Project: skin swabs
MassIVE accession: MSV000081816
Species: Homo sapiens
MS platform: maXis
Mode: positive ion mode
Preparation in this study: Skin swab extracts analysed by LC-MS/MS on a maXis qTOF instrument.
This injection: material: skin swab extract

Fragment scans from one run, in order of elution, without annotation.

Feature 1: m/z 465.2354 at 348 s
89.060 <34>;
199.101 <35>;
341.265 <100>;
385.292 <1000>;
386.295 <252>;
421.228 <124>;
465.238 <45>

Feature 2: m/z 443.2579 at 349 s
85.098 <96>;
89.058 <70>;
91.056 <69>;
107.083 <68>;
121.104 <71>;
142.936 <104>;
177.168 <115>;
195.121 <358>;
265.172 <76>;
283.201 <87>;
316.213 <64>;
340.650 <60>;
363.140 <96>;
363.259 <121>;
363.308 <1000>;
364.312 <394>;
376.184 <61>;
381.160 <198>;
383.175 <62>;
399.173 <91>;
404.173 <94>;
440.257 <67>

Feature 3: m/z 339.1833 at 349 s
86.057 <750>;
113.135 <721>;
121.108 <693>;
149.129 <923>;
175.096 <1000>;
192.837 <789>;
238.182 <529>;
243.116 <741>;
256.087 <500>;
299.192 <461>;
302.228 <596>;
303.236 <683>;
319.232 <442>;
323.196 <548>;
337.145 <616>;
337.360 <442>

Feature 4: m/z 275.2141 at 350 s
86.070 <64>;
95.085 <148>;
95.122 <66>;
113.138 <119>;
165.162 <58>;
183.174 <1000>;
184.174 <283>;
188.134 <97>;
201.161 <58>;
201.181 <62>;
219.187 <70>;
235.102 <52>;
251.950 <56>;
256.139 <110>;
257.209 <885>;
258.086 <70>;
258.214 <123>;
260.251 <56>;
273.270 <44>

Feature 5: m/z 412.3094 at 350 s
151.096 <310>;
159.082 <246>;
161.997 <82>;
177.126 <250>;
192.153 <241>;
197.134 <345>;
249.166 <190>;
265.095 <233>;
278.106 <362>;
320.263 <1000>;
335.096 <211>;
351.195 <280>;
355.148 <138>;
369.166 <284>;
371.173 <95>;
405.462 <241>

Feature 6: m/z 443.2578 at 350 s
107.086 <64>;
133.084 <187>;
171.116 <55>;
195.121 <369>;
233.190 <78>;
234.262 <61>;
237.171 <66>;
240.162 <59>;
253.166 <66>;
255.169 <67>;
262.889 <58>;
263.199 <62>;
317.114 <66>;
363.307 <1000>;
364.313 <481>;
368.022 <97>;
381.160 <233>;
383.329 <61>;
404.185 <102>;
421.193 <62>;
424.187 <57>;
443.255 <76>

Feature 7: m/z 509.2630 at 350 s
138.098 <73>;
173.153 <62>;
199.167 <51>;
231.160 <41>;
238.113 <41>;
247.209 <50>;
277.089 <62>;
312.255 <51>;
333.120 <49>;
341.203 <63>;
341.245 <50>;
385.026 <40>;
385.292 <697>;
386.305 <127>;
429.319 <1000>;
430.323 <336>;
449.790 <53>;
465.248 <268>;
466.251 <69>;
506.340 <55>;
507.275 <44>;
507.309 <73>

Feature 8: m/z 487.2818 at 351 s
100.134 <174>;
103.073 <178>;
189.039 <226>;
229.121 <193>;
239.150 <291>;
257.232 <193>;
276.208 <254>;
370.273 <166>;
381.162 <203>;
383.277 <187>;
393.316 <153>;
401.158 <174>;
404.171 <247>;
405.187 <157>;
407.336 <1000>;
408.134 <195>;
408.336 <524>;
408.366 <491>;
409.365 <218>;
425.185 <170>;
439.773 <157>;
449.185 <153>

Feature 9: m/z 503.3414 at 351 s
89.061 <344>;
147.102 <362>;
154.101 <340>;
159.123 <337>;
182.144 <273>;
187.149 <798>;
192.142 <287>;
228.127 <387>;
229.129 <287>;
233.068 <401>;
295.246 <305>;
371.161 <262>;
407.340 <1000>;
408.383 <309>;
422.247 <301>;
422.328 <291>;
424.358 <649>;
449.193 <411>;
455.318 <277>;
462.023 <316>;
466.153 <301>;
488.333 <259>

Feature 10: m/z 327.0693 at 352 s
85.098 <103>;
107.096 <85>;
152.056 <96>;
153.069 <269>;
154.075 <100>;
161.919 <81>;
168.053 <80>;
201.083 <108>;
215.026 <622>;
216.032 <63>;
224.058 <66>;
227.068 <95>;
229.103 <102>;
230.103 <63>;
233.037 <813>;
234.042 <70>;
251.045 <1000>;
267.273 <74>;
277.096 <63>;
303.971 <71>;
321.929 <74>;
325.309 <71>

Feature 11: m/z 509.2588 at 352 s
385.293 <306>;
386.293 <37>;
429.317 <1000>;
430.323 <141>;
465.261 <57>;
507.287 <51>

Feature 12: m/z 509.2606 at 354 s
270.243 <61>;
385.292 <310>;
386.296 <47>;
429.318 <1000>;
430.323 <178>;
465.248 <42>;
507.299 <44>

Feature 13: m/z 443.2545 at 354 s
95.085 <71>;
114.134 <55>;
127.074 <60>;
133.089 <74>;
134.089 <58>;
147.118 <85>;
149.134 <59>;
166.097 <61>;
169.082 <70>;
187.153 <86>;
195.120 <179>;
196.125 <71>;
286.173 <66>;
295.171 <59>;
363.313 <1000>;
364.310 <162>;
377.140 <87>;
381.153 <95>;
404.189 <66>;
412.126 <89>;
441.367 <139>;
443.258 <69>

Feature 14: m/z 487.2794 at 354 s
118.090 <70>;
133.088 <137>;
177.113 <170>;
206.124 <82>;
213.166 <115>;
221.134 <105>;
227.216 <86>;
233.072 <71>;
239.153 <216>;
249.178 <73>;
301.217 <72>;
327.227 <81>;
407.179 <132>;
407.334 <1000>;
407.387 <89>;
408.179 <116>;
408.363 <162>;
425.188 <160>;
428.262 <75>;
455.364 <76>;
456.322 <81>;
485.307 <69>

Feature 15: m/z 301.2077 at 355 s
109.098 <324>;
123.116 <358>;
131.084 <250>;
133.101 <578>;
135.117 <270>;
145.106 <198>;
147.119 <256>;
149.133 <304>;
161.137 <212>;
173.130 <250>;
175.151 <229>;
193.123 <1000>;
217.128 <237>;
218.137 <189>;
241.203 <210>;
254.204 <212>;
255.209 <832>;
256.217 <408>;
257.223 <408>;
283.169 <247>;
283.213 <351>;
299.206 <233>

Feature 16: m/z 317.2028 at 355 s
125.063 <147>;
147.080 <289>;
149.097 <336>;
159.115 <210>;
165.127 <192>;
177.122 <192>;
185.134 <310>;
203.157 <168>;
209.112 <173>;
215.141 <178>;
225.167 <210>;
243.212 <331>;
244.211 <514>;
245.075 <228>;
248.132 <176>;
255.208 <546>;
271.203 <1000>;
272.207 <278>;
273.222 <412>;
297.180 <158>;
299.207 <289>;
301.214 <412>

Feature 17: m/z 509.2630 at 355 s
270.248 <38>;
385.293 <109>;
429.319 <1000>;
430.319 <257>;
431.327 <67>;
507.310 <48>

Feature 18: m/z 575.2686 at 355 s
104.030 <242>;
115.075 <285>;
117.090 <270>;
133.086 <478>;
134.086 <252>;
147.101 <211>;
177.111 <198>;
221.134 <208>;
251.143 <239>;
258.236 <216>;
275.168 <255>;
365.228 <234>;
413.754 <219>;
429.321 <365>;
452.387 <697>;
455.336 <1000>;
455.436 <247>;
495.329 <357>;
495.393 <610>;
496.418 <776>;
497.422 <216>;
573.340 <404>

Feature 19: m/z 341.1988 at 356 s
142.979 <91>;
143.009 <430>;
159.133 <393>;
163.064 <328>;
262.276 <377>;
283.186 <441>;
323.195 <511>;
324.197 <1000>

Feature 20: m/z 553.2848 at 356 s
429.317 <250>;
430.319 <111>;
473.344 <1000>;
474.347 <266>;
550.633 <82>;
551.356 <51>

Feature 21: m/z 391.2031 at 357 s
149.028 <52>;
175.083 <122>;
212.234 <67>;
237.162 <73>;
240.233 <172>;
241.234 <159>;
274.216 <47>;
311.257 <1000>;
311.300 <88>;
312.205 <46>;
312.259 <316>;
314.254 <45>;
319.223 <50>;
364.340 <59>

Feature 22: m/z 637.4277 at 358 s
133.083 <99>;
173.123 <35>;
191.141 <49>;
217.124 <30>;
255.211 <68>;
273.223 <60>;
319.224 <1000>;
320.160 <39>;
320.229 <155>;
324.252 <35>;
341.208 <66>;
539.406 <35>;
540.448 <47>;
556.436 <108>;
557.444 <50>;
561.391 <148>;
617.422 <32>;
633.430 <35>;
634.438 <105>;
635.274 <52>;
635.374 <308>;
635.432 <64>

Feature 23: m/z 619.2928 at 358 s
103.076 <124>;
111.123 <182>;
177.108 <143>;
199.974 <120>;
293.142 <117>;
302.242 <115>;
302.269 <173>;
319.231 <199>;
322.143 <115>;
324.247 <203>;
327.196 <163>;
331.954 <123>;
413.196 <278>;
416.232 <123>;
499.364 <1000>;
500.355 <372>;
539.409 <310>;
539.448 <123>;
540.017 <128>;
540.430 <379>;
542.980 <125>;
616.462 <133>

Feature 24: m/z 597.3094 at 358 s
228.127 <32>;
473.346 <102>;
474.344 <53>;
517.369 <1000>;
518.375 <223>;
519.381 <86>;
595.373 <105>

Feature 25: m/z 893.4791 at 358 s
133.093 <146>;
169.024 <85>;
265.161 <98>;
413.203 <117>;
429.333 <78>;
456.335 <141>;
457.333 <158>;
458.338 <150>;
465.252 <94>;
473.341 <106>;
488.218 <75>;
495.335 <131>;
506.179 <78>;
509.262 <99>;
575.286 <1000>;
576.286 <456>;
577.281 <156>;
657.110 <73>;
785.075 <108>;
816.540 <127>;
824.390 <76>;
890.576 <82>

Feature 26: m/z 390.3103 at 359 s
240.232 <1000>;
241.232 <164>;
311.255 <122>;
312.268 <37>;
362.324 <60>

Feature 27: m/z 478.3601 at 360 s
212.236 <70>;
240.231 <1000>;
241.234 <164>;
434.344 <108>;
450.380 <41>

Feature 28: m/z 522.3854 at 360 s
212.237 <44>;
240.232 <1000>;
241.235 <150>;
478.372 <171>;
479.375 <69>;
494.397 <50>

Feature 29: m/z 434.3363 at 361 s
212.237 <42>;
240.232 <1000>;
241.237 <163>;
355.283 <174>;
356.288 <47>;
390.323 <61>;
406.349 <48>

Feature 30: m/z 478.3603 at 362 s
133.087 <32>;
141.095 <35>;
212.237 <63>;
240.233 <1000>;
241.235 <127>;
399.307 <500>;
400.309 <66>;
434.348 <176>;
435.238 <99>;
435.363 <30>;
450.378 <96>

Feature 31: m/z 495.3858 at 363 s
212.236 <54>;
228.136 <48>;
240.232 <788>;
241.235 <215>;
254.248 <1000>;
255.251 <303>;
355.284 <96>;
390.267 <53>;
436.252 <106>;
448.350 <91>;
448.384 <50>;
450.377 <75>;
451.196 <115>;
452.214 <76>;
478.377 <773>;
478.536 <57>;
478.921 <49>;
479.377 <351>;
480.377 <80>;
492.371 <60>;
492.398 <57>;
493.214 <50>

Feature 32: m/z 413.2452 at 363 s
89.058 <34>;
113.131 <49>;
133.083 <41>;
141.162 <35>;
151.096 <667>;
152.099 <47>;
183.212 <59>;
231.056 <85>;
271.268 <50>;
333.301 <1000>;
334.243 <30>;
334.312 <103>;
348.203 <32>;
380.892 <34>;
410.340 <37>;
413.249 <44>

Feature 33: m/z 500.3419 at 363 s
103.072 <481>;
115.115 <587>;
199.129 <544>;
214.892 <637>;
229.135 <381>;
239.149 <387>;
249.173 <425>;
254.145 <525>;
261.128 <444>;
378.357 <662>;
413.258 <450>;
421.354 <1000>;
438.347 <437>;
441.260 <387>;
457.215 <531>;
458.347 <437>;
460.158 <512>;
466.220 <556>;
481.386 <519>;
497.266 <425>;
498.373 <662>;
498.407 <344>

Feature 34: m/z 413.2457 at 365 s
85.101 <34>;
86.104 <37>;
107.086 <38>;
113.130 <87>;
127.151 <33>;
133.084 <84>;
151.095 <518>;
228.117 <31>;
317.174 <35>;
333.303 <1000>;
334.302 <234>;
335.308 <31>

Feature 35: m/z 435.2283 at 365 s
240.230 <33>;
355.282 <1000>;
356.284 <175>

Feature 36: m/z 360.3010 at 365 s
178.163 <103>;
179.179 <146>;
212.238 <87>;
251.074 <72>;
254.249 <1000>;
255.251 <405>;
256.262 <127>;
281.240 <39>;
302.221 <89>;
321.247 <117>;
341.277 <70>;
358.276 <144>;
360.306 <406>

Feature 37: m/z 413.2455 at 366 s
85.106 <33>;
89.059 <49>;
99.117 <31>;
113.094 <32>;
113.131 <54>;
133.088 <63>;
151.097 <569>;
152.097 <50>;
179.190 <35>;
333.300 <1000>;
334.304 <158>;
334.373 <33>

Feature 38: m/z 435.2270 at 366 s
355.242 <37>;
355.281 <1000>;
356.286 <186>

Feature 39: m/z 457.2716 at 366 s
85.101 <92>;
89.062 <34>;
127.146 <32>;
133.085 <72>;
177.126 <51>;
195.124 <227>;
377.278 <42>;
377.327 <1000>;
378.331 <174>;
421.340 <32>

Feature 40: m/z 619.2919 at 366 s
89.059 <247>;
133.087 <399>;
149.026 <286>;
176.006 <258>;
185.114 <275>;
262.127 <249>;
283.114 <261>;
293.197 <280>;
319.227 <519>;
321.233 <269>;
445.275 <247>;
495.382 <312>;
496.435 <266>;
499.359 <1000>;
500.368 <516>;
539.419 <433>;
540.423 <272>;
579.139 <286>;
603.411 <447>;
616.400 <346>;
616.418 <419>;
617.407 <280>

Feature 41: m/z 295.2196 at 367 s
99.078 <181>;
113.057 <174>;
137.098 <172>;
149.131 <143>;
150.099 <163>;
160.981 <119>;
161.130 <333>;
167.125 <56>;
175.159 <224>;
179.143 <322>;
203.108 <237>;
207.143 <139>;
210.176 <145>;
212.079 <217>;
235.172 <163>;
241.199 <157>;
241.235 <172>;
259.201 <159>;
277.217 <1000>;
278.219 <161>;
279.228 <255>

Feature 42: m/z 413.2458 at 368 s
89.057 <54>;
113.134 <57>;
133.086 <59>;
151.096 <555>;
152.098 <54>;
231.051 <41>;
263.124 <36>;
333.262 <39>;
333.301 <1000>;
334.302 <216>;
335.301 <31>

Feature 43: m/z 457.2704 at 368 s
133.090 <32>;
177.115 <30>;
195.122 <328>;
377.255 <33>;
377.328 <1000>;
378.330 <201>

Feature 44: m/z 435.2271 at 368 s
355.284 <1000>;
356.286 <203>

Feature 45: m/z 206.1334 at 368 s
102.053 <603>;
137.098 <618>;
170.121 <1000>;
171.124 <420>;
175.119 <595>;
188.124 <870>;
189.119 <542>;
189.158 <473>

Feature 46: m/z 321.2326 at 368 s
97.069 <722>;
109.104 <569>;
133.103 <562>;
135.113 <1000>;
149.170 <528>;
159.163 <618>;
165.165 <479>;
168.858 <410>;
174.135 <687>;
179.143 <403>;
185.133 <368>;
193.129 <909>;
199.147 <354>;
200.152 <653>;
217.156 <431>;
245.150 <597>;
246.220 <382>;
275.241 <299>;
286.225 <347>;
303.229 <917>;
305.265 <840>;
319.226 <382>

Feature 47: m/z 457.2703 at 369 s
133.085 <58>;
195.124 <302>;
377.327 <1000>;
378.333 <165>

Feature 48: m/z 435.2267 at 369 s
341.272 <34>;
355.281 <1000>;
356.284 <249>;
416.366 <30>

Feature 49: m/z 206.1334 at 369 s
170.124 <1000>;
188.124 <953>

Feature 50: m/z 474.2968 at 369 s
133.085 <82>;
153.092 <66>;
171.117 <66>;
196.125 <56>;
198.147 <52>;
213.176 <105>;
243.148 <63>;
249.178 <63>;
327.196 <59>;
333.292 <51>;
340.212 <54>;
377.326 <1000>;
378.328 <235>;
394.355 <272>;
395.357 <122>;
396.350 <62>;
409.307 <89>;
410.316 <56>;
439.777 <52>;
446.203 <67>;
455.316 <85>;
455.347 <57>

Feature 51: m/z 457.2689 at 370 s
133.087 <32>;
195.123 <227>;
377.327 <1000>;
378.331 <230>

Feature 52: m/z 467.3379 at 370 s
95.085 <581>;
119.086 <243>;
121.104 <392>;
166.166 <223>;
171.119 <252>;
176.120 <270>;
189.161 <289>;
201.165 <652>;
219.175 <576>;
245.159 <233>;
249.188 <409>;
261.187 <267>;
275.200 <289>;
279.216 <235>;
283.208 <267>;
341.261 <333>;
385.304 <240>;
387.226 <248>;
407.326 <1000>;
408.353 <294>;
448.313 <529>;
451.357 <368>

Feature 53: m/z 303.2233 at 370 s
89.058 <118>;
91.054 <207>;
107.085 <94>;
108.087 <131>;
109.109 <106>;
119.085 <93>;
123.116 <265>;
137.121 <145>;
147.119 <268>;
165.123 <128>;
176.144 <96>;
187.148 <93>;
191.185 <145>;
193.120 <1000>;
201.173 <313>;
205.123 <261>;
219.138 <97>;
237.988 <100>;
257.226 <576>;
267.206 <128>;
284.216 <103>;
285.222 <261>

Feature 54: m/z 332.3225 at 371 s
91.054 <739>;
92.056 <186>;
119.087 <294>;
127.122 <139>;
133.083 <106>;
136.110 <1000>;
143.092 <159>;
151.095 <149>;
183.207 <151>;
201.123 <102>;
239.180 <151>;
240.270 <220>;
250.158 <269>;
253.157 <139>;
289.254 <157>;
316.194 <45>

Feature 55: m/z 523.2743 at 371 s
399.308 <224>;
400.311 <54>;
443.334 <1000>;
444.336 <271>;
445.340 <48>;
479.263 <54>

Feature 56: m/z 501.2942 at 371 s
89.060 <71>;
113.132 <42>;
133.087 <70>;
239.149 <164>;
421.355 <1000>;
422.363 <247>;
423.397 <32>;
457.221 <35>;
492.834 <37>

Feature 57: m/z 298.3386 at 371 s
135.109 <822>;
149.127 <1000>;
150.139 <475>;
170.160 <604>;
187.150 <495>;
212.231 <644>;
239.116 <614>;
245.250 <861>;
251.184 <673>;
253.210 <693>;
257.242 <723>;
263.166 <673>;
270.190 <426>;
296.289 <872>;
296.334 <535>

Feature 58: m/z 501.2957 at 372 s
113.133 <34>;
133.085 <107>;
177.115 <42>;
239.148 <240>;
240.150 <55>;
271.268 <41>;
421.353 <1000>;
422.357 <259>;
423.359 <46>

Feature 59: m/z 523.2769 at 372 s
399.308 <172>;
400.312 <55>;
443.334 <1000>;
444.336 <230>;
445.341 <38>

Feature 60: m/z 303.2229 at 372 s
81.077 <234>;
97.100 <192>;
123.114 <374>;
125.134 <220>;
147.117 <175>;
159.116 <423>;
174.130 <224>;
177.161 <150>;
179.104 <269>;
193.120 <580>;
199.107 <280>;
201.161 <710>;
202.170 <398>;
205.118 <336>;
208.148 <231>;
215.189 <206>;
219.140 <472>;
230.203 <367>;
233.157 <406>;
257.224 <1000>;
265.154 <182>;
301.347 <234>

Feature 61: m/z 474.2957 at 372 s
113.131 <49>;
133.085 <189>;
151.097 <67>;
177.082 <73>;
189.176 <55>;
195.120 <82>;
196.131 <63>;
231.210 <49>;
252.183 <44>;
280.204 <58>;
333.309 <46>;
341.119 <52>;
375.285 <62>;
377.327 <1000>;
378.327 <167>;
379.335 <75>;
390.916 <48>;
391.209 <49>;
394.360 <180>;
435.310 <65>;
471.472 <49>;
472.356 <105>

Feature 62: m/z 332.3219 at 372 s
89.058 <1000>;
91.056 <432>;
98.986 <386>;
133.083 <398>;
136.111 <614>;
145.066 <375>;
171.089 <489>;
203.106 <528>;
221.114 <295>;
240.269 <920>;
267.088 <290>;
330.190 <267>

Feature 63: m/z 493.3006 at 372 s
165.093 <285>;
172.109 <227>;
237.152 <375>;
243.124 <293>;
249.171 <227>;
257.183 <200>;
273.246 <398>;
283.198 <522>;
284.138 <285>;
319.218 <237>;
371.248 <398>;
397.255 <216>;
415.271 <646>;
416.275 <269>;
434.979 <219>;
435.239 <311>;
442.194 <369>;
445.188 <190>;
451.204 <1000>;
452.191 <298>;
460.275 <282>;
481.263 <222>
